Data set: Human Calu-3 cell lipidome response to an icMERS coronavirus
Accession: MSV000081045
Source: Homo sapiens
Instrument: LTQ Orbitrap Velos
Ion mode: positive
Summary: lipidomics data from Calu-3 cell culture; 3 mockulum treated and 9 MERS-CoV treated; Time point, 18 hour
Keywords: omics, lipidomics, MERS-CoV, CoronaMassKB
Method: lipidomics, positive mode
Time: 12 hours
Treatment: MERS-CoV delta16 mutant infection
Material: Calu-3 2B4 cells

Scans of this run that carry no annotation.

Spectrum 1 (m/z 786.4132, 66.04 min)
184.0732	100
395.3513	33
339.2892	18
786.4137	11
392.2928	6
367.3210	6
313.2735	4
423.3844	3
448.3564	3
124.9999	2
311.2577	2
294.3157	2

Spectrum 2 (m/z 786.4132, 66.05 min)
392.3215	100
448.4375	60
768.6030	34
395.3843	32
183.9971	31
474.4483	17
420.3685	16
364.3107	6
476.5530	6
645.7158	5
367.3157	4
423.4781	4
726.6797	3
390.2953	3
446.4841	3
742.6404	2
769.5709	2

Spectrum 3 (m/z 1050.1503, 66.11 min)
525.5801	100
524.5768	53
526.5833	52
527.5870	4
296.3314	3
268.3002	3
297.3349	2

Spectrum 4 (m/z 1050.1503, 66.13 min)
525.7045	100
524.8446	81
526.6279	33

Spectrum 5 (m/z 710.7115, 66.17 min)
693.6806	100
652.8158	47
521.5178	42
465.4516	37
325.2314	36
493.5675	35
692.8838	35
423.4541	27
549.5291	22
283.2915	20
439.3608	18
411.3683	17
437.4878	15
451.5431	11
311.3475	10
227.1926	9
692.0746	8
507.6105	8
297.1821	8
409.4017	7
395.4216	6
535.6011	6

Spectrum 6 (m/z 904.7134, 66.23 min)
183.9961	100
763.7746	58
844.8027	44
845.8150	31
886.9409	23
887.7950	9
592.6221	8
577.6498	7
578.7206	7
843.8109	6
885.9530	6
721.8120	5
647.6180	5
861.9245	5
822.7890	5
762.7967	4
184.9476	4
830.9023	4
554.5111	4
621.7104	4
860.8214	4
846.8096	4

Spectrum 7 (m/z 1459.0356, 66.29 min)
1441.4933	100
857.6005	92
875.5924	81
601.6401	54
883.7137	50
884.7275	45
897.6971	43
876.6228	41
1398.2993	40
1440.7896	32
602.7492	31
1370.5740	24
849.6766	23
898.5531	23
866.7925	22
1218.0142	19
848.0194	19
575.8030	19
795.7548	19
853.7559	18
781.7925	18
620.6617	17

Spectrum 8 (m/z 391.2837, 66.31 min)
279.1556	100
148.9781	99
113.0185	31
261.0696	20
166.9756	19
374.4244	5
331.3086	3
355.3748	2

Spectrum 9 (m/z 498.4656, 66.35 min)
480.3845	100
481.4665	62

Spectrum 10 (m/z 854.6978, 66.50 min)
184.0195	100
794.7825	13
795.7590	13
810.7311	10
713.8230	10
811.7495	7
712.8151	5
184.9194	3
836.9255	3
592.5974	3

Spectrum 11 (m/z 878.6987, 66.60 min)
183.9840	100
818.7578	30
604.6323	26
819.7325	17
861.8897	5
479.5305	5
860.9907	5
737.7708	4
423.4187	4
437.4253	4
835.7761	4
493.5868	3
860.0227	3
592.5837	3
817.8298	3
603.7124	2
521.5470	2

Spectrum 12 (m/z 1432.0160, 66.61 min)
1414.4287	100
1386.1783	61
1371.3857	57
847.7352	53
879.8491	50
1290.0364	47
577.6028	45
1413.3727	44
1123.0334	44
806.8143	43
1332.2957	39
1219.1875	38
757.7639	38
727.0991	37
908.1027	37
930.0223	35
825.8833	34
813.5035	33
870.9382	32
849.7711	32
1027.8047	32
1063.8693	30

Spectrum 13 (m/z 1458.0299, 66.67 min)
881.6975	100
851.5780	95
1440.3914	60
576.7545	58
879.6760	52
853.6381	52
604.6572	50
878.6333	45
603.5789	36
849.1754	36
605.6198	35
880.6382	35
820.6802	34
852.6931	31
857.5131	31
855.5638	28
898.0646	25
875.5005	24
856.5638	24
601.8071	21
882.6404	21
577.8740	20

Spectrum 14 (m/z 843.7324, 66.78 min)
183.9785	100
825.7202	23
184.9732	3
719.7267	2

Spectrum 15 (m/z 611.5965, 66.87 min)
356.0704	100
355.0703	85
221.0842	41
357.0674	39
149.0448	23
285.0101	22
281.0511	19
299.0630	18
401.9863	17
222.0856	15
282.0512	14
416.0379	13
286.0106	13
239.0963	12
300.0614	10
267.0002	10
400.9828	9
267.9983	8
287.0076	6
147.0659	6
240.0940	6
402.9821	6

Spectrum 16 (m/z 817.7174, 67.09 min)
183.9701	100
799.8078	12
676.7084	7
184.9652	6
693.6530	3

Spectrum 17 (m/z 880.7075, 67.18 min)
183.9585	100
605.6252	65
604.6046	49
580.5367	40
581.5140	34
821.6839	21
863.9102	17
862.8667	15
579.4907	15
739.7066	14
603.6219	11
820.7062	8
861.9022	5
592.5486	5
283.3507	4
697.7601	4
606.5574	3
184.9654	3
466.4676	3
577.7179	2
837.7427	2
552.5065	2

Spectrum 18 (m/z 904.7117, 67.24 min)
844.7532	100
183.9740	87
629.6870	74
845.7292	66
887.8204	37
886.8916	25
579.6644	24
605.5396	20
885.9345	18
577.5692	16
843.7759	11
763.7905	10
647.7509	8
583.6151	6
664.6692	6
621.4080	5
720.6550	5
721.6854	5
592.6109	5
869.3345	5
607.6960	4
639.7299	4

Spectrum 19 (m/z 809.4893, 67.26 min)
435.5104	100
417.5017	50
792.4231	22
340.0399	16

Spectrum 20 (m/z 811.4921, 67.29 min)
436.5330	100
435.4970	85
437.4979	68
418.4870	45
417.4768	40
751.6307	39
419.4888	33
793.7547	31
794.5541	27
752.7141	22
339.9980	20
792.8825	17
767.7014	12
342.0226	8
340.9993	7
768.7484	6
184.0713	6
627.7214	5
630.8069	4
750.9446	4
648.8420	3
631.7726	3

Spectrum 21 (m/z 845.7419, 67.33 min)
183.9439	100
704.8083	24
827.7790	19
184.9205	8
660.7202	5
786.7463	4
703.8529	3
785.9571	3

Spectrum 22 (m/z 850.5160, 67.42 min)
184.0732	100
791.5927	38
146.9816	34
645.6187	15
667.6005	12
124.9996	3
111.1165	3
97.1011	2

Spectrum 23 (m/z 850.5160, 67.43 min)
791.6938	100
183.9758	5
576.6599	5
832.9209	3
790.7623	3
667.7263	3
833.8328	3
832.0565	2

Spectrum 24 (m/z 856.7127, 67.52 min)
183.9702	100
715.6975	6
838.9354	3
184.9688	3
592.6546	3
796.6154	3
838.0510	2

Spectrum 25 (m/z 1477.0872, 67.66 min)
875.6354	100
876.5664	80
602.6577	37
601.5763	33
874.7285	17
873.5984	12
900.6548	9
877.7628	9
878.7893	8
901.5800	7
899.6034	6
857.6565	6
855.5950	5
902.6738	5
856.6018	5
858.6367	5
882.7275	5
603.7014	4
599.6936	3
881.6713	3
850.5315	3
604.7555	2

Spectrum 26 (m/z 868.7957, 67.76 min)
184.0733	100
146.9817	11
685.6651	10
124.9998	7
207.9983	4
663.6846	3
185.0770	2
684.6592	2
809.6526	2

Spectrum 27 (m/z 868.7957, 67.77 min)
809.8112	100
808.8716	14
851.0518	10
184.0276	8
783.7125	7
744.7681	6
427.4224	5
851.9455	5
683.8223	4
727.9108	4
763.8721	4
745.8577	3
693.7643	3
735.8383	3
749.9127	3
810.7861	3
685.9052	3
781.8818	3
850.1568	3
207.9947	2
423.5014	2
661.8151	2

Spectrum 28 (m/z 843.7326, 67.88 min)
184.0462	100
825.8899	30
719.7962	9
702.8163	6
184.9375	4
697.9112	3
825.0416	2

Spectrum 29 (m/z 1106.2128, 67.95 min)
553.6119	100
552.6092	62
554.6149	42
296.3316	6
555.6163	4
297.3350	4
535.6021	2

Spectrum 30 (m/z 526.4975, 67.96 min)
526.6214	100
525.9143	17

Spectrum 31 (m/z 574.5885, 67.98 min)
574.5884	100
321.3000	79
322.3079	7
559.5657	5
320.2917	3
293.2698	2
349.3310	2

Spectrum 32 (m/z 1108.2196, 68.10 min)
554.6146	100
553.6116	72
555.6170	61
297.3347	26
552.6085	19
296.3313	19
556.6202	14
298.3380	13
536.6043	8
535.6006	6
537.6073	4
301.3296	3
299.3409	3
300.3255	2

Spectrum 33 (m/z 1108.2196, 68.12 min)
554.6545	100
553.7091	87
555.6220	45
552.6970	27
556.5950	6

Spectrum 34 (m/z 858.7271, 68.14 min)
717.8000	100
184.0342	53
185.0030	12
186.0695	4
841.0551	4
840.0083	2

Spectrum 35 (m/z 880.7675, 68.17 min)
605.6313	100
579.5535	51
820.7532	21
863.8541	13
581.5453	13
184.0132	12
821.7321	12
863.2307	8
553.5223	4
606.2901	3

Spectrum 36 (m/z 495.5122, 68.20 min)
439.3215	100
383.4141	97
327.3310	97
369.4067	96
341.3392	93
313.3132	89
397.4532	87
355.3858	84
299.2720	80
285.2937	76
411.4722	70
257.2325	69
475.5807	68
271.2278	64
425.4552	53
243.2163	39
229.1382	39
477.4904	39
191.1023	32
293.2974	32
215.1284	31
265.2244	31

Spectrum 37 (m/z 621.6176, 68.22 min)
603.6821	100
407.4509	94
365.3970	90
435.4974	82
379.4075	80
309.3275	57
463.5586	56
351.3912	50
297.2650	41
604.7266	38
239.2029	38
211.1676	34
602.6824	31
225.1482	29
169.1201	26
197.2380	26
253.1319	24
369.3701	23
593.7234	22
323.3922	22
155.1459	21
397.4799	21

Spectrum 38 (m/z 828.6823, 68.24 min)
184.0146	100
769.7058	9
810.9233	8
811.8519	5
687.8575	4
768.8617	4
490.5547	4
810.0157	3
504.4908	3
437.4966	2

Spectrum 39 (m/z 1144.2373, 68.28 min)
592.7410	100
1126.0881	34
552.7521	28
1084.2438	10
557.5724	9
533.3942	8
1127.0366	6
532.4286	6
540.1609	5
1070.1500	5
1085.9048	4
606.8376	4
1028.2197	4
1100.3477	4
974.1359	4
540.8218	4
554.9186	4
697.8669	4
582.5679	3
811.0251	3
535.4880	3
534.6317	3

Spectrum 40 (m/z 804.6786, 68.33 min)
184.0070	100
605.6630	21
549.5997	20
786.9222	16
522.6378	14
533.5172	8
787.7530	7
547.6512	5
745.6730	5
185.0354	4
663.8268	4
559.5278	4
561.5825	4
505.5234	3
619.7047	3
540.6953	3
786.0287	3
519.5129	3
531.4972	3
495.5008	3
566.7768	2
521.5995	2

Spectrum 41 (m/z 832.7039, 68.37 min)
184.0364	100
185.0099	24
691.7772	21
355.0995	13
814.9451	11
186.0003	9
815.7902	6
647.7912	4
773.7154	3
633.8256	3
576.8434	3
429.2401	3
813.8494	3
503.2068	2
691.0109	2
548.2485	2

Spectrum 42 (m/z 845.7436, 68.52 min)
183.9640	100
827.8862	27
828.7997	10
660.7885	9
785.8900	5
184.9347	5
704.9332	5
786.7820	5
721.6545	4
497.6781	4
827.0455	3
498.5704	2

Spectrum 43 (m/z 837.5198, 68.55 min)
463.5051	100
445.5215	57
820.5670	14
340.0345	13
778.7740	6
819.9340	5

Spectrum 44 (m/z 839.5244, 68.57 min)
463.5323	100
465.5674	98
780.7884	79
779.6910	58
445.5428	57
822.4351	47
340.0530	18
792.6792	16
342.0625	14
564.6569	10
821.1643	10
341.0100	9
762.7105	7
795.8409	7
654.7139	4
791.6859	3
761.8091	3
563.6725	3
251.2814	2
655.7426	2
796.8021	2
754.6492	2

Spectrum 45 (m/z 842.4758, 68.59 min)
825.8203	100
521.5391	61
495.5151	43
597.5731	35
625.6044	26
569.5264	21
183.9996	15
825.0436	12
392.3167	12
313.2784	10
287.2186	7
543.6115	6
571.6492	6
420.4366	5
451.4940	5
807.7377	4
295.3152	4
823.8542	4
285.2460	4
523.5934	3
369.3321	3
782.7622	3

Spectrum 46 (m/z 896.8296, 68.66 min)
184.0733	100
207.9980	9
146.9820	5
124.9996	4
185.0766	4
713.6355	3
689.6434	3
599.5036	3
479.4863	3
95.0855	2
451.4496	2
711.6151	2

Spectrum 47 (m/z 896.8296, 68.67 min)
879.8497	100
837.7368	60
879.0357	59
451.4864	27
455.4585	26
861.9681	23
811.7673	20
749.8145	20
836.6955	19
507.6808	19
763.7780	18
569.4950	18
735.7853	18
838.8348	18
483.4802	17
621.7082	17
711.7209	15
623.6683	14
625.6785	13
423.4822	13
693.8608	12
493.5522	12

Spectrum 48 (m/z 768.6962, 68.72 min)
627.5840	100
523.5356	95
497.5098	82
495.5201	80
496.5066	77
522.5578	71
709.6236	66
551.5374	54
751.7455	50
494.4860	46
550.5729	39
579.5909	31
525.5258	27
469.5263	25
468.4729	25
524.5329	24
750.8690	18
493.4670	18
183.9971	17
521.5438	17
467.4835	15
578.5754	14

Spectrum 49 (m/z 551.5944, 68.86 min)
551.5915	100
534.6897	7

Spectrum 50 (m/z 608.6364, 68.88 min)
591.7415	100
590.9943	31
341.3809	17
285.3093	12
284.3568	12
300.3445	11
552.5425	7
370.4415	5
139.0691	4
590.1591	4
153.1005	3

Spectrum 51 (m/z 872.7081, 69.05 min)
183.9627	100
854.9168	18
855.8204	18
813.7845	12
687.7034	9
854.0128	9
812.6745	7
645.6505	4
573.5039	4
617.6823	4
601.6655	3
548.7192	3
600.6908	3
731.8326	3
814.6569	3
184.8403	3
577.6512	3
608.5259	3
575.5521	3
619.5347	3
599.6434	2
572.5624	2

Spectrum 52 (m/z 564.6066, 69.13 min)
548.8002	100

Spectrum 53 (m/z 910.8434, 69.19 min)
893.9396	100
635.7153	84
634.7405	67
893.1188	54
507.5284	51
852.8395	40
850.8701	25
581.5848	22
441.4047	22
455.4885	20
469.5065	20
851.9009	20
580.6438	20
863.7656	18
875.9617	18
493.6702	17
611.5902	17
451.5231	16
847.6201	16
735.9471	13
633.7314	13
497.5813	13

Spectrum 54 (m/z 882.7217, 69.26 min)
865.8147	100
561.5290	44
535.5877	25
549.6194	24
865.1375	20
183.9866	20
611.7321	17
609.5682	14
563.6574	14
607.6655	13
625.6467	11
583.5498	10
637.6698	9
597.5123	9
623.6267	8
823.8322	7
822.7988	7
313.2435	7
847.7859	6
287.2298	6
299.2857	5
863.9645	4

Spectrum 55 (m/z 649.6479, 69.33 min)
393.4759	100
375.4133	92
631.7141	66
435.5016	64
337.3620	61
239.1826	60
297.3160	56
379.4322	50
253.2725	49
197.2110	44
183.1992	39
463.5084	36
211.2267	32
155.0662	32
225.1916	32
141.0458	29
267.3049	29
281.3461	28
169.1043	27
425.5000	23
632.8073	23
339.3803	22

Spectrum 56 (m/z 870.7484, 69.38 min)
853.7674	100
549.5549	32
625.6077	19
597.5930	19
599.5575	17
575.5877	13
523.5452	12
521.5060	11
571.5626	11
524.5712	10
525.5280	8
835.7866	7
573.5420	5
653.6727	4
547.5876	3
601.5833	3
313.3330	3
627.6385	2
603.6373	2

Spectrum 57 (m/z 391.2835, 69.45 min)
279.1072	100
148.9581	98
113.0402	28
167.0017	24
261.2399	14
71.0547	13
373.3816	11
374.3746	2
331.2434	2
333.0110	2

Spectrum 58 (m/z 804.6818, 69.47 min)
183.9607	100
605.6415	15
520.5715	11
786.8486	8
787.7397	5
184.9380	5
663.5916	4
785.8217	4
745.6286	4
548.6805	3
566.5677	3
547.5549	3
575.6274	2
576.5524	2

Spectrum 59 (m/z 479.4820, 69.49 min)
425.4792	100
461.4807	27
405.4875	19
462.4722	9
407.4730	8
421.3802	6
443.4601	5
339.2939	4
387.4753	4
419.4969	4
435.2144	3
177.2038	3
153.0156	3
257.2055	3
123.1123	3
137.1180	2
139.0873	2
388.4509	2
111.0589	2
213.1762	2
444.4861	2
463.3115	2

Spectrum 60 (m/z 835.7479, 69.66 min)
184.0735	100
723.5828	91
779.6443	55
578.6215	43
816.8918	40
817.9086	21
562.6207	20
667.5203	18
658.4645	16
590.6536	15
579.6370	15
522.5613	15
696.8778	14
574.3010	13
825.2856	13
606.6568	13
493.0888	12
381.2667	12
603.5959	11
455.9795	11
129.9197	11
361.3654	11

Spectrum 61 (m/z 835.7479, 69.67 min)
779.7588	100
818.9906	30
776.7452	25
817.9087	22
711.6821	10
817.0617	9
579.5972	7
564.7228	7
536.7501	7
523.5364	6
535.5638	5
775.7410	5
569.6473	5
356.1682	5
562.7793	5
578.7487	5
575.7037	5
537.6238	4
551.7142	4
549.5584	4
580.6448	4
538.7283	4

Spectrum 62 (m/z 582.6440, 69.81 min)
582.6458	100
563.9002	25
564.9188	1

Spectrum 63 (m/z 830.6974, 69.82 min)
184.0148	100
601.6038	11
573.5560	9
602.5975	9
574.6304	8
812.8236	7
689.8078	6
811.8619	5
575.6788	3
576.6088	2
547.5627	2
